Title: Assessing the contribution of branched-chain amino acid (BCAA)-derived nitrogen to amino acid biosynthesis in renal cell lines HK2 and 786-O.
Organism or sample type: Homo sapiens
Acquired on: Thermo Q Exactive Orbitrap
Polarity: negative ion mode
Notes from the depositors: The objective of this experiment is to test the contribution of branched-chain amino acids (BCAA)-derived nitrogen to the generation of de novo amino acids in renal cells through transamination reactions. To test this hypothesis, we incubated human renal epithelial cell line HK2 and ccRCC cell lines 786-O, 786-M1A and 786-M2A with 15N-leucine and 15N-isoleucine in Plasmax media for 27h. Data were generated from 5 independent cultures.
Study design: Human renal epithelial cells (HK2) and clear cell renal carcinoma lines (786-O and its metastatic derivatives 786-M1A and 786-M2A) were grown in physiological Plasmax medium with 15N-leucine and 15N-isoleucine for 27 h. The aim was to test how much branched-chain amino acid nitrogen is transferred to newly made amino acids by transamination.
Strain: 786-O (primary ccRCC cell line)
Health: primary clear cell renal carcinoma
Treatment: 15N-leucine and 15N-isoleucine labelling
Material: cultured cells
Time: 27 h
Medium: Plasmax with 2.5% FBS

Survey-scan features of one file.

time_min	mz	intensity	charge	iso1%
0.17	125.899	1.5e5	-	-
0.19	90.971	3.2e5	-	-
0.19	156.943	1.0e5	-	-
0.27	107.934	3.3e5	-	-
0.27	125.900	1.8e5	-	-
0.30	76.970	1.7e5	-	-
0.30	94.993	6.7e4	-	-
0.30	154.942	6.3e4	-	-
0.34	123.902	5.4e5	-	-
0.36	105.936	6.9e5	-	-
0.36	141.923	1.2e5	-	-
0.40	94.993	5.6e4	-	-
0.45	90.971	3.4e5	-	-
0.51	94.993	5.5e4	-	-
0.53	102.056	1.8e5	-	-
0.60	121.029	6.6e5	-	-
0.62	102.056	2.0e5	-	-
0.64	105.936	6.6e5	-	-
0.64	144.975	3.3e5	-	-
0.64	107.934	3.0e5	-	-
0.68	146.965	7.8e5	-	-
0.68	98.024	2.0e5	-	-
0.75	105.936	6.9e5	-	-
0.75	121.029	6.1e5	-	-
0.75	144.975	3.3e5	-	-
0.75	125.900	1.8e5	-	-
0.77	138.019	6.4e5	-	-
0.77	107.934	3.7e5	-	-
0.77	90.971	3.2e5	-	-
0.79	114.901	4.9e4	-	-
0.88	135.970	1.4e5	-	-
0.88	332.858	5.0e4	-	-
0.90	125.900	1.8e5	-	-
0.95	207.829	8.4e4	-	-
0.97	146.965	7.7e5	-	-
1.01	310.901	8.5e4	-	-
1.01	109.052	4.7e4	-	-
1.05	125.900	1.9e5	-	-
1.07	144.975	3.3e5	-	-
1.14	146.965	7.5e5	-	-
1.18	121.029	6.3e5	-	-
1.18	222.764	8.0e4	-	-
1.20	214.832	2.2e5	-	-
1.23	105.936	7.0e5	-	-
1.23	138.019	6.5e5	-	-
1.25	123.902	6.0e5	-	-
1.25	194.868	3.5e5	-	-
1.25	125.900	1.9e5	-	-
1.25	258.781	5.3e4	-	-
1.27	196.866	3.1e5	-	-
1.27	212.834	2.0e5	-	-
1.27	205.832	2.0e5	-	-
1.27	203.834	1.9e5	-	-
1.27	224.762	6.8e4	-	-
1.29	216.830	9.3e4	-	-
1.29	249.781	7.5e4	-	-
1.29	234.921	5.9e4	-	-
1.31	170.996	4.4e5	-	-
1.31	219.166	1.1e5	-	-
1.35	661.438	2.4e5	1	45
1.35	745.501	1.9e5	-	-
1.35	465.303	1.9e5	1	28
1.35	534.261	1.3e5	-	-
1.35	198.864	7.7e4	-	-
1.35	711.413	6.5e4	-	-
1.35	411.088	5.3e4	-	-
1.38	421.226	8.1e5	1	25
1.38	433.139	6.6e5	1	25
1.38	489.276	4.7e5	1	29
1.38	114.936	2.7e5	-	-
1.38	511.354	1.5e5	-	-
1.38	507.367	1.2e5	-	-
1.38	732.480	1.1e5	-	-
1.38	118.323	1.0e5	-	-
1.38	457.246	8.3e4	-	-
1.38	458.255	8.1e4	-	-
1.38	459.230	8.1e4	-	-
1.38	462.204	7.3e4	-	-
1.38	719.485	6.9e4	-	-
1.38	660.312	6.9e4	-	-
1.38	397.225	6.0e4	-	-
1.40	339.199	3.9e5	1	25
1.40	614.307	1.0e5	-	-
1.40	718.416	9.1e4	-	-
1.40	727.548	9.1e4	-	-
1.40	469.308	8.3e4	-	-
1.40	330.170	7.7e4	-	-
1.40	417.145	7.5e4	-	-
1.40	478.199	6.6e4	-	-
1.40	329.248	5.9e4	-	-
1.40	341.269	5.9e4	-	-
1.40	644.317	5.9e4	-	-
1.40	549.306	5.4e4	-	-
1.40	317.138	4.9e4	-	-
1.40	386.181	4.8e4	-	-
1.42	297.152	6.3e5	1	18
1.42	720.496	3.1e5	1	40
1.42	740.523	2.7e5	1	39
1.42	738.506	1.8e5	1	45
1.42	341.187	1.7e5	-	-
